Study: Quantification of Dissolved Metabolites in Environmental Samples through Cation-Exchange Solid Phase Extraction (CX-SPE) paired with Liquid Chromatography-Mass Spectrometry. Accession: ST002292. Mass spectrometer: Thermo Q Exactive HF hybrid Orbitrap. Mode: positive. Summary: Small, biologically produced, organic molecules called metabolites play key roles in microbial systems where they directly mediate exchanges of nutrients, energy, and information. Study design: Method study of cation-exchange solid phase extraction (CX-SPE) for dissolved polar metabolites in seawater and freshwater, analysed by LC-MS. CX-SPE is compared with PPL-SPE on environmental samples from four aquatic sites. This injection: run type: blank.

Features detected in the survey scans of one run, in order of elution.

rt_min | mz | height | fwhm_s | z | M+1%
9.72 | 150.112 | 1.6e4 | 31 | - | -
9.72 | 134.118 | 1.6e4 | 13 | - | -
9.74 | 98.097 | 1.4e4 | 10 | - | -
9.74 | 86.097 | 1.4e4 | 19 | - | -
9.75 | 106.053 | 6.1e4 | 25 | - | -
9.75 | 133.063 | 2.4e4 | 12 | - | -
9.75 | 266.172 | 1.9e4 | 61 | - | -
9.75 | 474.646 | 1.9e4 | 19 | - | -
9.75 | 300.885 | 1.8e4 | 17 | - | -
9.75 | 227.139 | 1.5e4 | 19 | - | -
9.75 | 243.149 | 1.4e4 | 7 | - | -
9.79 | 397.580 | 1.7e4 | 19 | - | -
9.79 | 540.230 | 1.6e4 | 16 | - | -
9.80 | 227.420 | 1.9e4 | 17 | - | -
9.80 | 159.030 | 1.9e4 | 28 | - | -
9.80 | 164.136 | 1.5e4 | 41 | - | -
9.80 | 561.208 | 1.5e4 | 29 | - | -
9.82 | 106.053 | 4.9e4 | 8 | - | -
9.82 | 532.720 | 2.8e4 | 12 | 2 | 64
9.82 | 167.154 | 1.6e4 | 65 | - | -
9.82 | 217.107 | 1.5e4 | 7 | - | -
9.82 | 229.072 | 1.5e4 | 10 | - | -
9.82 | 77.039 | 1.4e4 | 22 | - | -
9.82 | 96.058 | 1.3e4 | 6 | - | -
9.83 | 539.227 | 6.7e4 | 77 | - | -
9.83 | 170.027 | 2.2e4 | 23 | - | -
9.83 | 319.054 | 1.9e4 | 34 | - | -
9.83 | 129.139 | 1.8e4 | 41 | - | -
9.83 | 180.102 | 1.7e4 | 24 | - | -
9.83 | 120.081 | 1.6e4 | 18 | - | -
9.85 | 229.199 | 2.2e4 | 22 | - | -
9.85 | 269.034 | 2.0e4 | 38 | - | -
9.85 | 272.152 | 1.5e4 | 9 | - | -
9.85 | 112.040 | 1.5e4 | 9 | - | -
9.85 | 220.133 | 1.5e4 | 8 | - | -
9.85 | 579.687 | 1.5e4 | 9 | - | -
9.85 | 563.079 | 1.4e4 | 9 | - | -
9.86 | 429.198 | 2.5e4 | 12 | - | -
9.86 | 361.603 | 2.1e4 | 38 | - | -
9.86 | 226.211 | 2.0e4 | 18 | - | -
9.86 | 554.733 | 1.8e4 | 34 | - | -
9.88 | 296.053 | 2.4e4 | 34 | - | -
9.89 | 293.038 | 1.5e4 | 10 | - | -
9.89 | 148.112 | 1.3e4 | 8 | - | -
9.89 | 189.073 | 1.3e4 | 9 | - | -
9.91 | 314.017 | 4.3e4 | 165 | - | -
9.91 | 245.095 | 2.4e4 | 103 | - | -
9.91 | 133.063 | 2.4e4 | 6 | - | -
9.91 | 227.416 | 2.0e4 | 11 | - | -
9.91 | 407.050 | 1.6e4 | 5 | - | -
9.91 | 89.060 | 1.6e4 | 9 | - | -
9.91 | 143.040 | 1.6e4 | 10 | - | -
9.93 | 111.017 | 1.8e4 | 9 | - | -
9.93 | 140.034 | 1.7e4 | 32 | - | -
9.94 | 76.076 | 2.4e4 | 27 | - | -
9.94 | 193.002 | 1.7e4 | 12 | - | -
9.94 | 316.014 | 1.6e4 | 5 | - | -
9.94 | 233.915 | 1.4e4 | 9 | - | -
9.96 | 61.068 | 3.2e4 | 176 | - | -
9.96 | 61.042 | 1.6e4 | 10 | - | -
9.97 | 213.094 | 9.8e4 | 10 | - | -
9.97 | 187.144 | 3.8e4 | 60 | - | -
9.99 | 302.243 | 8.3e4 | 5 | - | -
10.01 | 157.134 | 1.3e5 | 4 | - | -
10.01 | 107.061 | 1.2e5 | 4 | - | -
10.01 | 273.146 | 1.2e5 | 4 | - | -
10.01 | 228.124 | 1.1e5 | 4 | - | -
10.01 | 121.076 | 1.1e5 | 4 | - | -
10.01 | 420.120 | 1.1e5 | 5 | - | -
10.01 | 215.104 | 1.1e5 | 6 | - | -
10.01 | 166.975 | 1.0e5 | 161 | - | -
10.01 | 323.056 | 1.0e5 | 102 | - | -
10.01 | 86.072 | 1.0e5 | 4 | - | -
10.01 | 192.088 | 9.8e4 | 3 | - | -
10.01 | 245.151 | 9.6e4 | 5 | - | -
10.01 | 132.077 | 8.5e4 | 3 | - | -
10.01 | 244.119 | 8.5e4 | 3 | - | -
10.01 | 162.112 | 7.9e4 | 4 | - | -
10.01 | 148.097 | 7.8e4 | 4 | - | -
10.01 | 279.157 | 7.7e4 | 6 | - | -
10.01 | 161.092 | 7.5e4 | 4 | - | -
10.01 | 217.108 | 6.8e4 | 6 | - | -
10.01 | 174.087 | 6.8e4 | 6 | - | -
10.01 | 226.108 | 6.8e4 | 7 | - | -
10.01 | 96.081 | 6.7e4 | 5 | - | -
10.01 | 120.056 | 6.6e4 | 8 | - | -
10.01 | 146.118 | 6.4e4 | 5 | - | -
10.01 | 180.109 | 6.3e4 | 6 | - | -
10.02 | 475.704 | 3.1e4 | 69 | - | -
10.02 | 133.063 | 3.0e4 | 5 | - | -
10.05 | 370.962 | 3.1e4 | 94 | - | -
10.05 | 355.934 | 2.2e4 | 114 | - | -
10.07 | 487.079 | 3.0e4 | 10 | - | -
10.07 | 442.274 | 2.7e4 | 63 | - | -
10.07 | 128.057 | 2.2e4 | 10 | - | -
10.08 | 275.991 | 4.3e4 | 9 | - | -
10.08 | 133.063 | 2.4e4 | 5 | - | -
10.08 | 157.170 | 1.6e4 | 7 | - | -
10.10 | 504.124 | 2.8e4 | 15 | - | -
10.12 | 99.075 | 3.0e4 | 9 | - | -
